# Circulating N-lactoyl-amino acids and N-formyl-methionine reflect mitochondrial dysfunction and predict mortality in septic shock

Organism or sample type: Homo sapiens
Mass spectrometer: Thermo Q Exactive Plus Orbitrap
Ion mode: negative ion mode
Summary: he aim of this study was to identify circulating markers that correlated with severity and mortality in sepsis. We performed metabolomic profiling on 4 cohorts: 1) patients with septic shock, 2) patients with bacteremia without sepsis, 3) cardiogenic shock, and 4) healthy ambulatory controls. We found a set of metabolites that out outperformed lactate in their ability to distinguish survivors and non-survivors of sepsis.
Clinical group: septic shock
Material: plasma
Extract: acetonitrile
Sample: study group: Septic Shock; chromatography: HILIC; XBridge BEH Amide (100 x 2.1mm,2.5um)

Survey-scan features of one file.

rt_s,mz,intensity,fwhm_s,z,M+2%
196,217.027,5.4e5,11,-,-
196,279.099,3.9e5,11,1,-
196,197.046,3.5e5,14,-,-
196,162.839,3.2e5,45,-,-
196,265.061,3.1e5,11,-,-
196,388.010,2.3e5,9,-,-
196,292.071,2.2e5,9,-,-
196,275.036,1.3e5,13,-,-
196,115.004,1.3e5,18,-,-
196,258.992,1.2e5,13,-,-
196,443.257,1.1e5,19,-,-
196,390.006,9.5e4,9,-,-
196,159.845,9.3e4,14,-,-
196,386.716,8.5e4,8,-,-
196,149.072,8.2e4,8,-,-
196,186.002,7.7e4,6,-,-
196,311.078,7.0e4,12,-,-
196,525.034,6.2e4,7,-,-
196,277.096,6.1e4,8,-,-
196,140.035,5.8e4,13,-,-
196,294.068,5.6e4,7,-,-
196,162.023,5.6e4,13,-,-
196,352.033,5.5e4,8,-,-
196,209.118,5.5e4,13,-,-
196,151.022,5.3e4,6,-,-
196,202.961,5.0e4,8,-,-
196,241.031,4.9e4,9,-,-
196,445.254,4.4e4,11,-,-
197,193.035,4.8e5,11,-,-
197,135.045,4.8e5,11,-,-
197,163.040,4.3e5,11,-,-
197,134.037,1.3e5,11,-,-
197,125.900,1.3e5,8,-,-
197,136.863,1.3e5,42,-,-
197,172.098,1.3e5,14,-,-
197,166.984,1.3e5,14,-,-
197,283.109,1.1e5,11,-,-
197,175.001,1.1e5,12,-,-
197,381.119,1.1e5,15,-,-
197,149.025,1.0e5,8,-,-
197,225.065,9.8e4,7,-,-
197,243.028,8.7e4,7,-,-
197,271.041,8.4e4,12,-,-
197,262.060,7.7e4,7,-,-
197,302.065,6.9e4,8,-,-
197,188.056,6.6e4,8,-,-
197,92.051,6.2e4,11,-,-
197,313.908,6.1e4,13,-,-
197,427.127,5.7e4,12,-,-
197,335.654,5.6e4,7,-,-
198,208.935,6.0e5,15,-,-
198,181.000,5.9e5,17,-,-
198,200.034,3.5e5,8,-,-
198,210.932,2.7e5,13,-,-
198,199.038,2.3e5,7,-,-
198,276.978,2.2e5,12,-,-
198,222.968,1.6e5,13,-,-
198,314.905,1.3e5,12,-,-
198,202.032,1.1e5,7,-,-
198,277.090,8.7e4,9,-,-
198,201.035,7.3e4,6,-,-
198,167.021,6.3e4,7,-,-
198,321.001,6.3e4,11,-,-
198,200.104,5.4e4,7,-,-
198,132.954,3.9e4,27,-,-
199,330.919,5.3e5,14,1,42
199,254.939,2.1e5,40,-,-
199,253.942,1.0e5,39,-,-
199,119.050,6.4e4,12,-,-
199,311.912,5.2e4,16,-,-
199,214.997,5.0e4,12,-,-
199,397.151,4.9e4,7,-,-
199,221.970,4.5e4,6,-,-
199,275.982,4.3e4,8,-,-
199,96.960,4.2e4,8,-,-
199,136.052,3.8e4,11,-,-
199,198.049,3.4e4,10,-,-
200,528.264,8.1e5,12,-,-
200,346.093,2.1e5,10,-,-
200,310.116,1.5e5,10,-,-
200,348.089,7.3e4,7,-,-
200,172.958,5.6e4,26,-,-
200,236.928,5.0e4,22,-,-
200,242.985,4.1e4,18,-,-
200,398.109,3.7e4,10,-,-
200,286.912,3.7e4,15,-,-
200,250.945,3.6e4,18,-,-
202,367.055,6.5e4,8,-,-
203,257.925,5.5e4,29,-,-
204,258.921,2.3e5,26,-,-
204,125.900,6.8e4,10,-,-
204,92.931,3.3e4,16,-,-
205,245.078,4.3e5,9,1,-
205,367.104,3.8e5,7,1,-
205,187.019,1.4e5,10,-,-
205,276.932,9.9e4,35,-,-
205,253.019,8.9e4,12,-,-
205,362.157,6.8e4,10,-,-
205,385.029,6.4e4,9,-,-
205,305.099,5.9e4,9,-,-
